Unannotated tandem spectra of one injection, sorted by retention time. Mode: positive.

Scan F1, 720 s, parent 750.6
227.0 -> I=21
495.6 -> I=8
514.4 -> I=11
709.4 -> I=100
710.4 -> I=54
711.4 -> I=61
712.4 -> I=26
746.9 -> I=23
747.8 -> I=20
748.9 -> I=13

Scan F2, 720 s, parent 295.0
157.1 -> I=7
159.0 -> I=100
160.0 -> I=11
160.1 -> I=26
162.1 -> I=8
177.0 -> I=9
197.2 -> I=7
227.0 -> I=63
254.0 -> I=8
295.2 -> I=11

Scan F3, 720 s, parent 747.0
159.0 -> I=8
227.0 -> I=20
236.2 -> I=7
289.0 -> I=6
494.6 -> I=6
693.4 -> I=7
709.4 -> I=100
710.4 -> I=50
711.4 -> I=25
746.8 -> I=48

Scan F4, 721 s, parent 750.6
494.6 -> I=9
693.3 -> I=8
695.4 -> I=7
709.4 -> I=100
710.4 -> I=51
711.4 -> I=75
712.4 -> I=24
713.4 -> I=8
747.9 -> I=16
748.9 -> I=9

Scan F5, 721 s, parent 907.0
159.0 -> I=28
227.0 -> I=100
294.9 -> I=36
362.9 -> I=57
430.9 -> I=31
466.5 -> I=24
498.9 -> I=23
634.9 -> I=36
702.9 -> I=22
770.9 -> I=35

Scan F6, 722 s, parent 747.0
159.0 -> I=5
200.9 -> I=4
227.0 -> I=5
522.6 -> I=5
693.3 -> I=5
709.4 -> I=100
710.4 -> I=40
711.4 -> I=33
745.4 -> I=4
746.8 -> I=19

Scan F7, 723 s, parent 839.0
159.0 -> I=23
227.0 -> I=100
294.9 -> I=15
362.9 -> I=23
430.9 -> I=40
498.9 -> I=26
566.9 -> I=48
634.9 -> I=34
702.9 -> I=47
770.9 -> I=18

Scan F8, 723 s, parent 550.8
159.0 -> I=12
272.4 -> I=9
314.3 -> I=9
452.5 -> I=10
455.3 -> I=11
547.4 -> I=18
548.3 -> I=13
548.6 -> I=15
550.6 -> I=15
550.6 -> I=100

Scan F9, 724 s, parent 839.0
159.0 -> I=18
227.0 -> I=100
228.0 -> I=15
362.9 -> I=29
430.9 -> I=29
498.9 -> I=23
566.9 -> I=17
634.9 -> I=21
702.9 -> I=31
770.8 -> I=12

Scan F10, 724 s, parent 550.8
227.0 -> I=12
256.3 -> I=11
282.3 -> I=14
299.4 -> I=12
488.4 -> I=11
547.4 -> I=22
548.6 -> I=17
548.6 -> I=11
550.6 -> I=19
550.6 -> I=100

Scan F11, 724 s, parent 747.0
227.0 -> I=4
693.3 -> I=6
708.3 -> I=2
709.2 -> I=2
709.4 -> I=100
710.4 -> I=39
710.5 -> I=2
711.4 -> I=28
744.8 -> I=3
746.8 -> I=11

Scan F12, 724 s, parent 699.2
159.0 -> I=36
227.0 -> I=100
311.3 -> I=19
362.9 -> I=26
430.9 -> I=37
498.9 -> I=9
566.9 -> I=23
696.7 -> I=12
697.6 -> I=7
699.0 -> I=12

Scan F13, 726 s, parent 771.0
147.1 -> I=17
159.0 -> I=23
227.0 -> I=100
362.9 -> I=49
430.9 -> I=69
473.1 -> I=18
498.9 -> I=71
566.9 -> I=59
634.9 -> I=22
770.9 -> I=15

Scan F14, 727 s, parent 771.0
159.0 -> I=21
227.0 -> I=100
362.9 -> I=13
417.0 -> I=14
430.9 -> I=35
473.1 -> I=16
498.9 -> I=37
499.9 -> I=9
566.9 -> I=26
634.9 -> I=16

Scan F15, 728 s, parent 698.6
159.0 -> I=21
227.0 -> I=100
311.3 -> I=20
362.9 -> I=15
430.9 -> I=54
498.9 -> I=14
566.9 -> I=38
634.9 -> I=13
698.5 -> I=37
699.0 -> I=37

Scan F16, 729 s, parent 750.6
693.3 -> I=6
694.4 -> I=2
695.4 -> I=4
709.4 -> I=100
710.4 -> I=46
711.4 -> I=55
712.4 -> I=18
713.4 -> I=3
746.8 -> I=2
750.4 -> I=2

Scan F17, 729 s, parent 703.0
159.0 -> I=31
227.0 -> I=100
289.1 -> I=21
345.2 -> I=34
362.9 -> I=35
430.9 -> I=78
431.9 -> I=26
498.9 -> I=23
566.9 -> I=26
699.5 -> I=29

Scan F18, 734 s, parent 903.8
60.9 -> I=12
227.0 -> I=100
362.9 -> I=28
430.9 -> I=20
498.9 -> I=19
566.9 -> I=23
634.9 -> I=28
702.9 -> I=17
770.9 -> I=17
899.8 -> I=12

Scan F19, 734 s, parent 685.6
665.5 -> I=1
685.4 -> I=100

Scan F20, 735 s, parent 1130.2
209.1 -> I=5
226.9 -> I=5
447.9 -> I=5
466.5 -> I=100
467.5 -> I=59
468.5 -> I=9
485.1 -> I=4
489.3 -> I=4
1003.8 -> I=4
1130.0 -> I=18

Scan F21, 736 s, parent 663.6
227.0 -> I=35
383.1 -> I=19
430.9 -> I=22
439.2 -> I=35
440.2 -> I=20
495.3 -> I=96
496.3 -> I=22
551.3 -> I=21
607.4 -> I=43
663.5 -> I=100

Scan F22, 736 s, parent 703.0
159.0 -> I=41
227.0 -> I=92
362.9 -> I=33
430.9 -> I=100
495.3 -> I=45
498.9 -> I=43
566.9 -> I=22
663.4 -> I=41
685.4 -> I=27
701.4 -> I=62

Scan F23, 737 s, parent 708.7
439.2 -> I=13
495.3 -> I=44
496.3 -> I=13
551.3 -> I=33
552.3 -> I=10
607.4 -> I=7
663.5 -> I=80
664.5 -> I=43
665.5 -> I=10
708.5 -> I=100

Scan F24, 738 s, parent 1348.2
362.9 -> I=6
415.8 -> I=5
430.9 -> I=5
566.9 -> I=4
634.9 -> I=7
685.4 -> I=100
686.4 -> I=58
687.4 -> I=10
726.5 -> I=5
1347.9 -> I=17

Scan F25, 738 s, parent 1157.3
227.0 -> I=15
362.9 -> I=5
414.0 -> I=4
494.6 -> I=100
495.6 -> I=30
496.6 -> I=8
498.9 -> I=13
685.4 -> I=5
1026.8 -> I=4
1157.0 -> I=7

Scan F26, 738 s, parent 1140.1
227.0 -> I=20
362.9 -> I=12
476.8 -> I=7
477.4 -> I=100
478.4 -> I=25
634.9 -> I=7
685.4 -> I=38
686.4 -> I=26
687.4 -> I=12
1139.8 -> I=9

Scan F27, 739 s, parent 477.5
227.0 -> I=4
301.2 -> I=3
340.2 -> I=3
371.2 -> I=4
474.8 -> I=3
474.8 -> I=3
475.1 -> I=3
475.5 -> I=3
477.3 -> I=3
477.4 -> I=100

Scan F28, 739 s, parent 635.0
159.0 -> I=90
227.0 -> I=86
362.9 -> I=100
382.2 -> I=13
430.9 -> I=62
431.9 -> I=14
564.9 -> I=13
631.4 -> I=12
633.4 -> I=19
633.5 -> I=12

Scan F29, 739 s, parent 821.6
159.0 -> I=10
161.1 -> I=8
163.1 -> I=13
227.0 -> I=26
488.3 -> I=11
555.0 -> I=8
566.9 -> I=10
685.4 -> I=100
686.4 -> I=39
687.4 -> I=15

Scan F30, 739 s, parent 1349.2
226.9 -> I=17
228.0 -> I=8
430.9 -> I=10
566.9 -> I=11
592.3 -> I=8
634.9 -> I=10
685.4 -> I=100
686.4 -> I=47
687.4 -> I=19
1348.9 -> I=15

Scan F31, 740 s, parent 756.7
227.0 -> I=17
685.4 -> I=100
686.4 -> I=47
687.4 -> I=23
711.4 -> I=53
712.4 -> I=55
713.4 -> I=25
714.4 -> I=14
756.5 -> I=17
757.0 -> I=14

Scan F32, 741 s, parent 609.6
201.0 -> I=10
227.0 -> I=11
336.9 -> I=9
508.5 -> I=19
590.1 -> I=9
606.4 -> I=14
606.6 -> I=9
607.7 -> I=9
609.5 -> I=100
609.7 -> I=16

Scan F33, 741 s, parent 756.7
227.0 -> I=40
685.4 -> I=66
686.4 -> I=51
711.4 -> I=28
712.4 -> I=100
713.4 -> I=41
714.4 -> I=17
753.4 -> I=20
754.4 -> I=23
756.5 -> I=31

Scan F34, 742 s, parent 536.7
130.0 -> I=9
151.0 -> I=10
283.0 -> I=9
492.5 -> I=13
533.3 -> I=11
533.6 -> I=12
533.8 -> I=11
534.3 -> I=9
534.6 -> I=22
536.6 -> I=100

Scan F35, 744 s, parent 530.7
159.0 -> I=10
227.0 -> I=34
227.9 -> I=6
472.5 -> I=6
528.6 -> I=8
530.3 -> I=9
530.4 -> I=5
530.4 -> I=6
530.5 -> I=100
530.6 -> I=6

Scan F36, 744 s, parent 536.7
227.0 -> I=11
239.1 -> I=9
256.3 -> I=11
284.3 -> I=20
326.6 -> I=12
354.4 -> I=9
482.5 -> I=10
492.5 -> I=14
534.4 -> I=9
536.6 -> I=100

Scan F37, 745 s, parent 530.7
159.0 -> I=3
227.0 -> I=12
294.9 -> I=2
326.9 -> I=2
342.1 -> I=2
362.9 -> I=4
430.9 -> I=2
528.5 -> I=3
530.4 -> I=2
530.5 -> I=100

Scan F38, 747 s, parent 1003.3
227.0 -> I=15
294.9 -> I=10
362.9 -> I=19
430.9 -> I=8
466.5 -> I=21
494.6 -> I=100
495.6 -> I=56
522.6 -> I=29
523.6 -> I=16
702.9 -> I=7

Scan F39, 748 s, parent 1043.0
226.9 -> I=100
294.9 -> I=16
362.9 -> I=38
430.9 -> I=61
508.5 -> I=17
536.6 -> I=16
634.9 -> I=24
838.8 -> I=32
906.8 -> I=22
908.8 -> I=15

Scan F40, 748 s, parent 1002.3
159.0 -> I=8
227.0 -> I=17
362.9 -> I=13
430.9 -> I=8
466.5 -> I=17
494.6 -> I=100
495.6 -> I=29
522.6 -> I=35
523.6 -> I=23
702.9 -> I=8

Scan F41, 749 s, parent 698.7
159.0 -> I=10
227.0 -> I=100
311.3 -> I=8
430.9 -> I=75
498.9 -> I=12
566.9 -> I=17
634.9 -> I=9
698.5 -> I=27
698.6 -> I=8
699.0 -> I=23

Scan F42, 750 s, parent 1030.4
210.4 -> I=7
226.9 -> I=15
362.9 -> I=10
468.6 -> I=5
494.6 -> I=32
495.6 -> I=6
522.6 -> I=100
523.6 -> I=38
524.6 -> I=9
896.8 -> I=6

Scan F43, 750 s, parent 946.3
200.9 -> I=6
227.0 -> I=16
242.9 -> I=6
430.9 -> I=8
432.9 -> I=6
441.2 -> I=5
466.5 -> I=100
467.5 -> I=33
468.5 -> I=14
573.0 -> I=6

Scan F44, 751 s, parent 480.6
64.8 -> I=3
123.2 -> I=4
227.6 -> I=3
228.3 -> I=9
256.3 -> I=12
441.4 -> I=5
478.5 -> I=4
478.6 -> I=4
480.6 -> I=100
480.9 -> I=4

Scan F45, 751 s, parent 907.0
159.0 -> I=20
227.0 -> I=100
228.0 -> I=17
363.0 -> I=33
431.0 -> I=19
567.0 -> I=13
635.0 -> I=23
636.1 -> I=11
703.0 -> I=21
771.0 -> I=41

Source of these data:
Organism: Cyanobacteria
MS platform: maXis
Preparation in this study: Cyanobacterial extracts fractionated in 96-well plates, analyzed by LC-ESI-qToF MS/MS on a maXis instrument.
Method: LC-ESI-qToF MS/MS, maXis
Data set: Cyanobacteria
